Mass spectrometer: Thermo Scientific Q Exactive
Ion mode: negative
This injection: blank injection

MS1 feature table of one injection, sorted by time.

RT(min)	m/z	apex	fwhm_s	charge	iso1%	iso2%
12.10	86.997	3.4e4	66	-	-	-
12.10	146.908	3.4e4	21	-	-	-
12.10	85.974	3.0e4	47	-	-	-
12.12	119.078	2.6e4	2	-	-	-
12.14	117.004	6.4e4	2	-	-	-
12.14	91.030	6.6e4	7	-	-	-
12.14	136.052	2.4e4	8	-	-	-
12.15	178.062	2.1e4	16	-	-	-
12.15	87.003	3.5e4	66	-	-	-
12.16	117.004	6.8e4	1	-	-	-
12.17	201.020	2.6e4	5	-	-	-
12.17	225.062	2.1e4	86	-	-	-
12.19	154.941	2.7e4	13	-	-	-
12.19	124.004	2.5e4	6	-	-	-
12.22	91.030	4.0e4	4	-	-	-
12.23	124.004	2.5e4	8	-	-	-
12.24	117.004	7.4e4	5	-	-	-
12.25	106.025	3.4e4	2	-	-	-
12.28	94.005	2.3e4	64	-	-	-
12.30	91.030	4.7e4	5	-	-	-
12.30	146.908	3.7e4	49	-	-	-
12.32	117.004	6.7e4	7	-	-	-
12.36	91.030	4.0e4	1	-	-	-
12.38	124.004	2.4e4	8	-	-	-
12.41	91.030	6.0e4	4	-	-	-
12.42	117.004	6.6e4	3	-	-	-
12.42	95.011	3.5e4	14	-	-	-
12.43	147.023	3.4e4	31	-	-	-
12.46	118.994	5.3e4	30	-	-	-
12.47	117.004	6.7e4	3	-	-	-
12.49	124.004	3.3e4	4	-	-	-
12.50	91.030	4.6e4	16	-	-	-
12.51	155.065	2.7e4	9	-	-	-
12.54	117.004	7.4e4	4	-	-	-
12.55	103.015	2.6e4	101	-	-	-
12.59	105.955	3.5e4	16	-	-	-
12.59	94.951	3.5e4	16	-	-	-
12.59	146.910	3.1e4	16	-	-	-
12.60	117.004	6.6e4	4	-	-	-
12.61	95.011	3.1e4	24	-	-	-
12.61	154.941	2.4e4	9	-	-	-
12.62	147.023	3.4e4	16	-	-	-
12.64	124.004	2.6e4	7	-	-	-
12.65	117.004	6.8e4	2	-	-	-
12.68	117.004	6.5e4	3	-	-	-
12.71	124.004	2.5e4	4	-	-	-
12.72	147.023	3.1e4	16	-	-	-
12.74	91.030	3.5e4	7	-	-	-
12.74	124.004	2.3e4	1	-	-	-
12.74	117.004	7.0e4	3	-	-	-
12.75	102.056	5.2e4	174	-	-	-
12.77	124.004	2.5e4	4	-	-	-
12.79	140.965	6.2e4	10	-	-	-
12.79	155.065	2.5e4	7	-	-	-
12.79	147.023	2.9e4	18	-	-	-
12.80	140.964	9.3e4	37	-	-	-
12.83	94.951	3.3e4	8	-	-	-
12.84	124.004	2.8e4	8	-	-	-
12.84	294.903	1.2e5	203	-	-	-
12.84	118.994	4.3e4	10	-	-	-
12.84	105.955	3.6e4	8	-	-	-
12.85	91.030	2.9e4	5	-	-	-
12.86	188.905	3.7e4	51	-	-	-
12.87	310.878	3.6e4	39	-	-	-
12.87	400.868	4.7e4	31	-	-	-
12.87	376.907	3.5e4	44	-	-	-
12.89	272.922	7.8e4	212	-	-	-
12.89	119.077	4.8e4	17	-	-	-
12.89	248.960	2.5e4	82	-	-	-
12.90	154.941	2.3e4	7	-	-	-
12.90	268.924	3.5e4	40	-	-	-
12.91	334.896	6.3e4	65	-	-	-
12.91	334.922	4.4e4	136	-	-	-
12.92	356.904	5.5e4	59	-	-	-
12.92	224.999	2.7e4	74	-	-	-
12.92	117.004	7.4e4	63	-	-	-
12.93	124.004	2.7e4	22	-	-	-
12.94	352.945	5.1e4	83	-	-	-
12.95	141.070	9.5e4	23	-	-	-
12.95	286.974	7.4e4	84	-	-	-
12.95	119.076	6.2e4	34	-	-	-
12.95	220.944	3.9e4	72	-	-	-
12.95	106.024	3.8e4	104	-	-	-
12.95	140.966	3.6e4	6	-	-	-
12.95	305.045	2.5e4	27	-	-	-
12.95	178.934	3.4e4	173	-	-	-
12.95	234.158	2.1e4	13	-	-	-
12.96	202.029	2.1e4	7	-	-	-
12.97	270.942	1.5e5	194	-	-	-
12.97	440.885	3.5e4	31	-	-	-
12.98	244.906	5.6e4	172	-	-	-
12.98	203.030	2.2e4	52	-	-	-
12.98	91.030	2.2e4	14	-	-	-
12.99	133.051	4.8e4	80	-	-	-
13.00	88.040	4.0e4	11	-	-	-
13.00	182.013	2.4e4	50	-	-	-
13.04	310.935	7.1e4	85	-	-	-
13.04	118.994	4.4e4	11	-	-	-
13.04	105.955	3.1e4	11	-	-	-
13.07	286.916	3.3e4	35	-	-	-
13.07	326.981	2.7e4	7	-	-	-
13.07	175.061	2.6e4	55	-	-	-
13.09	143.915	1.4e5	63	-	-	-
13.09	206.950	6.5e4	213	-	-	-
13.09	187.061	2.4e4	86	-	-	-
13.13	146.046	6.6e4	31	-	-	-
13.13	161.045	4.5e4	22	-	-	-
13.13	173.045	2.5e4	48	-	-	-
13.13	147.043	2.1e4	14	-	-	-
13.15	304.061	7.4e4	24	-	-	-
13.18	147.030	6.2e4	43	-	-	-
13.18	240.964	2.8e4	47	-	-	-
13.21	140.963	1.1e5	29	-	-	-
13.21	105.954	4.3e4	112	-	-	-
13.24	236.971	5.3e4	72	-	-	-
13.24	314.946	3.4e4	51	-	-	-
13.24	322.941	3.0e4	14	-	-	-
13.26	200.945	1.7e5	12	-	-	-
13.26	118.942	1.5e5	12	-	-	-
13.26	98.956	1.5e5	10	-	-	-
13.26	181.938	9.0e4	12	-	-	-
13.26	282.948	5.8e4	12	-	-	-
13.26	203.919	5.5e4	12	-	-	-
13.26	158.934	4.4e4	14	-	-	-
13.26	240.938	4.1e4	12	-	-	-
13.26	285.923	3.5e4	12	-	-	-
13.26	306.909	2.8e4	15	-	-	-
13.26	288.896	2.8e4	24	-	-	-
13.26	149.046	2.8e4	39	-	-	-
13.26	97.959	2.6e4	9	-	-	-
13.26	309.884	2.6e4	10	-	-	-
13.26	260.873	2.4e4	7	-	-	-
13.30	224.906	6.7e4	14	-	-	-
13.30	178.963	6.2e4	14	-	-	-
13.30	123.902	4.3e4	80	-	-	-
13.30	243.912	3.4e4	10	-	-	-
13.30	264.899	3.4e4	10	-	-	-
13.30	187.905	3.3e4	59	-	-	-
13.30	124.004	2.9e4	22	-	-	-
13.30	96.929	2.9e4	10	-	-	-
13.30	330.871	2.4e4	12	-	-	-
13.32	401.130	8.9e4	9	-	-	-
13.32	341.109	7.8e4	9	-	-	-
13.32	404.104	3.1e4	10	-	-	-
13.35	145.062	4.1e4	63	-	-	-
13.35	218.006	3.6e4	59	-	-	-
13.35	133.997	2.5e4	67	-	-	-
13.35	127.997	2.5e4	88	-	-	-
13.38	256.995	2.9e4	56	-	-	-
13.38	434.948	2.2e4	29	-	-	-
13.43	354.061	4.7e4	12	-	-	-
13.47	235.973	2.2e4	72	-	-	-
13.49	321.087	1.2e5	27	1	13	-
13.49	328.984	4.6e4	65	-	-	-
13.49	368.977	2.7e4	67	-	-	-
13.52	115.004	6.0e4	56	-	-	-
13.52	241.018	2.6e4	29	-	-	-
13.52	280.957	2.4e4	72	-	-	-
13.52	410.987	2.2e4	60	-	-	-
13.55	133.014	1.4e5	49	-	-	-
13.58	147.023	3.2e4	48	-	-	-
13.58	305.023	2.3e4	34	-	-	-
13.61	246.981	1.7e5	70	-	-	-
13.61	162.893	1.6e5	20	-	-	-
13.61	240.871	1.4e5	17	-	-	-
13.61	237.871	1.1e5	14	-	-	-
13.61	159.894	1.0e5	22	-	-	-
13.61	238.870	9.9e4	19	-	-	-
13.61	160.893	9.8e4	24	-	-	-
13.61	132.982	9.8e4	73	-	-	-
13.61	234.872	9.2e4	15	-	-	-
13.61	161.894	6.7e4	22	-	-	-
13.61	158.893	6.6e4	20	-	-	-
13.61	239.871	6.3e4	15	-	-	-
13.61	236.870	5.9e4	17	-	-	-
13.61	283.029	4.4e4	51	-	-	-
13.61	263.012	3.9e4	55	-	-	-
13.61	225.994	3.4e4	60	-	-	-
13.61	338.066	3.3e4	10	-	-	-
13.61	202.903	2.7e4	7	-	-	-
13.61	345.015	2.4e4	60	-	-	-
13.61	171.006	2.3e4	14	-	-	-
13.64	94.972	1.4e5	332	-	-	-
13.64	156.895	8.6e4	20	-	-	-
13.64	242.873	5.7e4	14	-	-	-
13.64	164.895	5.6e4	34	-	-	-
13.64	346.056	4.8e4	15	-	-	-
13.64	198.905	2.6e4	22	-	-	-
13.64	365.031	2.5e4	46	-	-	-
13.67	337.082	1.6e5	12	-	-	-
13.67	195.051	3.1e4	53	-	-	-
13.67	328.059	2.8e4	16	-	-	-
13.69	158.939	1.3e5	16	-	-	-
13.69	122.022	6.6e4	303	-	-	-
13.69	135.895	6.1e4	14	-	-	-
13.69	273.883	5.3e4	14	-	-	-
13.69	220.913	5.1e4	10	-	-	-
13.69	122.993	5.1e4	67	-	-	-
13.69	114.936	4.8e4	65	-	-	-
13.69	105.955	3.7e4	36	-	-	-
